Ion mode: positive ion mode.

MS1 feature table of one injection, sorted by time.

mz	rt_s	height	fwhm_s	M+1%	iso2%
485.357	985	1.9e1	8	-	-
186.983	985	1.5e1	2	-	-
562.532	985	6.0e1	7	-	-
658.618	985	5.3e1	5	-	-
480.437	985	2.8e1	15	-	-
573.497	985	2.7e1	3	-	-
143.953	985	1.9e1	4	-	-
760.752	985	1.2e1	4	-	-
630.586	986	5.7e1	8	-	-
583.596	986	4.0e1	4	-	-
572.513	986	3.6e1	15	-	-
600.543	986	3.6e1	3	-	-
566.879	986	3.1e1	6	-	-
732.693	986	2.1e1	3	-	-
702.694	986	3.5e1	5	-	-
597.597	986	3.1e1	6	-	-
443.322	986	2.2e1	4	-	-
327.245	986	1.3e1	4	-	-
648.637	987	5.9e1	6	-	-
652.641	987	4.6e1	5	-	-
496.481	987	3.6e1	16	-	-
563.529	987	3.3e1	6	-	-
558.497	987	3.2e1	4	-	-
643.575	987	1.8e1	5	-	-
401.934	987	1.6e1	5	-	-
537.904	987	1.6e1	3	-	-
742.688	987	1.2e1	5	-	-
430.911	988	6.8e1	6	-	-
660.625	988	4.8e1	11	-	-
484.486	988	2.8e1	6	-	-
521.472	988	2.1e1	3	-	-
644.600	988	6.2e1	9	-	-
674.649	988	4.9e1	8	-	-
749.519	988	3.2e1	5	-	-
659.613	988	3.0e1	9	-	-
619.433	988	2.3e1	2	-	-
145.949	988	1.1e1	3	-	-
579.557	989	5.0e1	3	-	-
702.664	989	3.0e1	9	-	-
530.456	989	2.4e1	6	-	-
974.758	989	1.2e1	6	-	-
520.473	989	3.7e1	3	-	-
704.684	989	3.1e1	3	-	-
575.528	989	2.9e1	3	-	-
677.676	989	2.8e1	10	-	-
706.702	989	2.8e1	4	-	-
634.863	989	2.7e1	4	-	-
513.527	989	1.9e1	5	-	-
313.229	989	1.8e1	3	-	-
673.877	989	1.7e1	4	-	-
357.256	989	1.3e1	4	-	-
634.609	990	6.8e1	5	-	-
397.321	990	6.6e1	4	-	-
610.618	990	6.0e1	5	-	-
265.955	990	5.3e1	5	-	-
146.980	990	4.7e1	39	-	-
539.537	990	3.8e1	5	-	-
103.955	990	2.6e1	10	-	-
648.626	990	6.7e1	6	-	-
567.551	990	5.0e1	9	-	-
688.658	990	4.2e1	7	-	-
551.519	990	4.0e1	9	-	-
556.570	990	3.8e1	5	-	-
625.622	990	3.3e1	3	-	-
665.661	990	3.1e1	4	-	-
525.519	990	2.9e1	5	-	-
901.702	990	2.2e1	5	-	-
734.769	990	2.1e1	4	-	-
602.550	991	6.0e1	9	-	-
559.496	991	2.4e1	4	-	-
698.660	991	2.2e1	4	-	-
186.143	991	1.4e1	4	-	-
815.512	991	1.3e1	3	-	-
813.503	991	6.5e1	3	-	-
534.495	991	5.6e1	8	-	-
692.686	991	4.4e1	4	-	-
705.504	991	4.3e1	6	-	-
678.667	991	4.2e1	8	-	-
645.608	991	3.3e1	5	-	-
535.507	991	2.8e1	4	-	-
494.469	991	2.7e1	8	-	-
492.446	991	2.4e1	4	-	-
421.332	991	1.5e1	3	-	-
543.456	991	1.5e1	8	-	-
540.541	992	5.7e1	13	-	-
674.637	992	4.9e1	5	-	-
628.563	992	4.4e1	14	-	-
385.295	992	2.2e1	5	-	-
687.635	992	1.9e1	7	-	-
507.466	992	1.6e1	5	-	-
100.508	992	1.3e1	8	-	-
731.729	992	1.2e1	3	-	-
508.471	992	4.1e1	6	-	-
633.598	992	4.1e1	14	-	-
441.336	992	3.3e1	3	-	-
338.339	992	2.3e1	7	-	-
722.769	992	1.2e1	4	-	-
589.536	993	3.2e1	11	-	-
901.725	993	3.1e1	8	-	-
625.657	993	2.6e1	5	-	-
